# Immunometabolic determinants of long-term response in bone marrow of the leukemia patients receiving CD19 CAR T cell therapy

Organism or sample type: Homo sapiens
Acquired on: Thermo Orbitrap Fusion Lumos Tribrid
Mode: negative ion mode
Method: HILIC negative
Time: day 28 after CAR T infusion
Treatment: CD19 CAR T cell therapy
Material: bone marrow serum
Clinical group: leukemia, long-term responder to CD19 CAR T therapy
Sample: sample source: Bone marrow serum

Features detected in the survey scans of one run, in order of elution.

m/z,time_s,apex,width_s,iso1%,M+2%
96.9762,535,2.7e5,25,-,-
165.0193,535,1.8e5,31,-,-
93.0458,535,9.9e4,8,-,-
225.0187,535,9.6e4,3,-,-
175.0360,535,6.8e4,2,-,-
250.0309,536,5.8e5,6,9,-
345.0794,536,1.5e5,6,-,-
168.0278,536,1.2e6,3,5,-
228.0490,536,3.9e5,4,8,-
371.0008,536,3.5e5,2,-,-
528.0807,536,2.9e5,2,-,-
111.0088,536,2.7e5,3,-,-
323.0974,536,2.6e5,4,16,-
357.0353,536,1.9e5,3,-,-
349.0190,536,1.9e5,2,-,-
353.0279,536,1.7e5,2,-,-
375.0190,536,1.7e5,2,-,-
266.0048,536,1.3e5,3,-,-
372.9964,536,1.3e5,2,-,-
147.0428,536,1.1e5,3,-,-
194.0387,536,1.1e5,7,-,-
113.0213,536,1.0e5,3,-,-
207.0146,536,9.7e4,4,-,-
550.0628,536,9.0e4,2,-,-
244.0140,536,8.6e4,4,-,-
369.0005,536,8.0e4,2,-,-
231.0235,536,7.2e4,3,-,-
261.9866,536,7.0e4,3,-,-
135.0299,537,4.7e5,6,5,-
114.0275,537,1.3e5,3,-,-
239.0344,537,9.6e4,2,-,-
173.0091,537,8.7e4,4,-,-
103.0037,537,6.8e4,18,-,-
195.0508,538,6.2e5,16,-,-
269.9838,538,1.1e5,3,-,-
267.0114,538,8.0e4,2,-,-
696.7736,538,1.0e6,2,73,-
661.2549,538,3.3e5,2,66,-
171.0663,538,2.9e5,4,-,-
523.7267,538,2.3e5,2,49,-
707.7646,538,1.5e5,2,-,-
332.0341,538,1.3e5,6,-,-
341.9663,538,1.2e5,15,-,-
198.9903,538,9.1e4,4,-,-
176.9494,538,7.6e4,3,-,-
221.0307,538,6.8e4,5,-,-
127.0764,538,6.7e4,4,-,-
160.0615,539,5.8e5,2,-,-
416.1791,539,5.0e5,2,-,-
236.0776,539,2.6e5,2,-,-
201.1357,539,1.5e5,5,-,-
182.0435,539,1.2e5,2,-,-
137.0356,539,6.7e4,5,-,-
232.9247,540,8.1e5,3,-,-
154.9474,540,3.7e5,4,-,-
196.9943,540,3.2e5,5,-,-
427.1550,540,2.6e5,2,35,-
307.1148,540,1.9e5,3,-,-
271.9985,540,1.8e5,17,-,-
174.9540,540,1.7e5,5,-,-
250.0809,540,1.7e5,4,-,-
256.9610,540,1.5e5,4,-,-
537.2558,540,1.3e5,3,58,-
93.0458,540,1.3e5,5,-,-
233.9243,540,1.0e5,4,-,-
234.9212,540,9.9e4,4,-,-
258.0472,540,9.9e4,4,-,-
331.1139,540,9.3e4,4,-,-
342.0431,540,8.6e4,3,-,-
314.9281,540,8.5e4,4,-,-
104.0353,540,7.7e4,4,-,-
208.9346,540,3.8e5,3,-,-
236.0654,540,2.5e5,4,11,-
142.0203,540,2.4e5,13,-,-
292.8915,540,1.9e5,3,-,-
210.9314,540,1.6e5,3,-,-
173.9575,540,1.5e5,4,16,13
223.0200,540,1.4e5,5,-,-
286.9120,540,1.3e5,3,-,-
254.9610,540,1.3e5,4,-,-
232.9793,540,1.1e5,3,-,-
194.9058,540,1.1e5,4,-,-
305.0232,540,1.1e5,5,-,-
328.0276,540,9.7e4,3,-,-
292.9460,540,9.2e4,3,-,-
310.9021,540,8.2e4,3,-,-
161.0567,540,7.6e4,3,-,-
286.9508,540,7.6e4,3,-,-
235.9536,540,7.2e4,3,-,-
288.9090,540,6.8e4,2,-,-
217.0829,541,4.0e5,3,-,-
239.0651,541,2.4e5,2,-,-
174.0520,541,1.1e5,3,-,-
274.0211,541,7.0e4,4,-,-
210.9691,541,7.0e4,7,-,-
331.0137,542,8.5e4,2,-,-
273.9709,542,7.0e4,3,-,-
318.0185,542,6.4e4,3,-,-
272.0541,542,6.4e4,2,-,-
88.0404,542,8.0e5,4,-,-
229.0119,542,4.4e5,2,-,-
236.0152,542,2.8e5,4,-,-
115.0036,542,2.5e5,6,-,-
300.0490,542,2.2e5,3,11,-
287.0497,542,1.7e5,3,-,-
214.0333,542,1.3e5,3,-,-
251.9892,542,7.7e4,3,-,-
309.0818,542,6.9e4,3,-,-
374.9790,543,7.9e5,3,11,56
378.9748,543,2.9e5,3,-,-
111.0088,543,2.9e5,7,-,-
311.1688,543,1.9e5,25,-,-
194.0386,543,1.1e5,7,-,-
456.9825,543,1.1e5,3,-,-
113.0213,543,1.0e5,7,-,-
114.0196,543,8.9e4,5,-,-
697.2659,543,8.7e4,3,82,-
114.0275,544,1.2e5,7,-,-
317.0992,544,9.4e4,2,-,-
186.1248,545,9.2e5,3,8,-
90.0277,545,2.6e5,268,6,-
247.0935,545,2.3e5,2,-,-
268.1278,545,1.3e5,4,-,-
348.0009,545,3.6e5,2,-,-
258.0384,545,1.4e5,2,-,-
300.0051,546,1.1e6,6,9,2
601.7780,546,8.9e5,2,62,-
351.0568,546,6.2e5,2,13,-
256.0151,546,1.5e5,6,-,-
226.9761,546,1.4e5,5,-,-
544.2042,546,1.3e5,2,61,-
86.0002,546,9.3e4,6,-,-
227.9839,546,9.2e4,6,-,-
366.9847,546,8.5e4,7,-,-
298.0099,546,7.3e4,6,-,-
145.0506,546,1.1e5,27,-,-
85.9986,546,7.0e4,6,-,-
461.9652,547,3.2e5,6,18,-
129.0557,547,2.5e5,119,10,-
484.1770,547,1.8e5,2,54,-
386.2160,547,1.8e5,4,15,-
463.9543,547,1.3e5,7,-,-
117.0557,547,1.2e5,253,-,-
425.9983,547,1.0e5,6,-,-
229.0830,547,1.0e5,2,-,-
254.1122,547,9.2e4,4,-,-
245.9837,547,8.3e4,14,-,-
543.9683,547,7.4e4,6,-,-
172.1092,548,4.7e5,4,7,-
347.0025,548,3.2e5,4,-,-
119.0349,548,3.0e5,88,-,-
348.9985,548,7.1e4,4,-,-
203.0673,548,7.7e5,3,-,-
103.0401,548,3.6e5,160,-,-
303.0835,548,2.3e5,3,-,-
225.0494,548,1.6e5,2,-,-
285.0728,548,1.6e5,2,-,-
383.1197,548,1.0e5,4,-,-
266.0881,548,7.2e4,2,-,-
185.0568,549,4.9e5,3,-,-
221.1547,549,1.7e5,12,-,-
334.1260,549,1.1e5,2,-,-
563.2121,549,8.3e4,2,49,-
159.1139,549,3.8e5,4,7,-
271.0572,549,1.0e5,2,-,-
171.0411,550,2.4e5,3,-,-
289.0677,550,1.1e5,3,-,-
329.0122,550,7.3e4,2,-,-
296.0864,550,8.8e5,3,10,-
256.0940,550,2.8e5,2,-,-
145.0618,550,2.8e5,3,-,-
128.0353,550,2.7e5,3,-,-
303.1311,550,1.1e5,2,-,-
378.0897,550,1.0e5,3,-,-
155.0017,552,4.4e5,48,2,-
233.0779,552,4.0e5,3,10,-
187.1201,552,2.7e5,4,8,-
96.9696,552,6.5e5,17,-,-
337.0647,552,1.0e5,3,-,-
178.9727,553,1.4e5,4,-,-
293.1759,553,8.9e5,12,18,-
317.1104,553,6.9e5,2,-,-
78.9590,553,3.7e5,17,-,-
196.9943,553,2.7e5,12,-,-
731.3192,553,2.2e5,2,80,-
236.1055,553,2.1e5,12,15,-
232.9247,553,1.7e5,5,-,-
242.1762,553,1.5e5,12,13,-
309.1709,553,1.4e5,12,-,-
339.0925,553,7.7e4,2,-,-
280.0431,554,1.0e6,3,8,8
302.0252,554,3.2e5,3,8,-
201.0517,554,1.3e5,3,-,-
189.1245,554,1.0e5,3,-,-
159.0234,554,9.9e4,3,-,-
244.1303,554,7.2e4,3,-,-
369.1980,555,1.2e6,2,10,-
255.1075,555,1.1e6,3,8,-
75.0087,555,3.7e5,118,-,-
293.0633,555,3.2e5,3,-,-
